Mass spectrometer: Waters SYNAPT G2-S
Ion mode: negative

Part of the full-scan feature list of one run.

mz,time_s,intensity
749.349,553,1.2e3
800.389,553,1.0e3
895.406,553,9.0e2
1064.780,553,8.6e2
830.397,553,8.4e2
773.371,553,7.1e2
626.217,553,7.0e2
820.499,554,2.5e3
839.380,554,9.4e2
869.428,554,8.7e2
367.215,555,2.3e3
853.396,555,1.9e3
1076.786,555,1.8e3
815.382,555,1.1e3
872.412,555,7.4e2
803.380,555,6.4e2
897.421,556,3.0e3
591.372,556,2.6e3
721.354,556,1.7e3
781.376,556,1.4e3
904.524,556,1.3e3
952.540,556,1.0e3
924.500,556,9.8e2
763.366,556,9.1e2
812.390,556,8.8e2
882.517,556,8.6e2
1092.863,556,7.7e2
1048.756,556,7.6e2
1013.501,556,7.3e2
497.290,556,6.9e2
1072.757,556,6.9e2
993.763,557,1.6e3
1100.786,557,1.5e3
847.420,557,1.4e3
848.449,557,1.4e3
729.344,557,1.2e3
880.415,557,1.2e3
821.515,557,1.2e3
376.177,557,1.1e3
862.430,557,9.7e2
842.462,557,6.2e2
452.277,558,3.4e3
799.385,558,2.7e3
743.360,558,1.8e3
477.303,558,1.6e3
785.371,558,1.6e3
823.434,558,8.2e2
899.499,558,6.8e2
907.480,558,6.6e2
183.012,559,2.8e3
783.390,559,2.4e3
639.371,559,2.3e3
391.124,559,2.1e3
814.463,559,1.6e3
829.395,559,1.5e3
411.241,559,1.4e3
337.184,559,1.4e3
1110.776,559,1.3e3
867.412,559,8.6e2
431.117,560,2.5e3
745.375,560,2.5e3
562.313,560,1.9e3
797.405,560,1.7e3
425.109,560,1.4e3
1027.748,560,1.2e3
1134.771,560,9.0e2
839.416,562,2.7e3
813.401,562,2.0e3
811.386,562,1.7e3
465.101,562,1.6e3
811.423,562,1.3e3
899.490,562,1.2e3
481.299,562,1.1e3
786.374,562,8.8e2
788.544,562,8.4e2
744.365,562,8.1e2
795.390,563,3.2e3
216.854,563,1.3e3
857.423,563,1.1e3
784.395,563,1.1e3
822.518,563,1.1e3
895.530,563,8.7e2
876.568,563,7.2e2
792.362,563,5.9e2
475.261,564,2.4e3
357.141,564,2.0e3
879.411,564,2.0e3
349.240,564,1.6e3
851.414,564,1.3e3
755.351,564,9.3e2
535.303,564,8.5e2
619.419,564,7.9e2
792.397,564,7.1e2
838.460,564,6.8e2
671.340,564,6.8e2
747.373,564,6.4e2
821.365,565,2.5e3
662.329,565,1.2e3
959.450,565,7.4e2
863.418,566,2.9e3
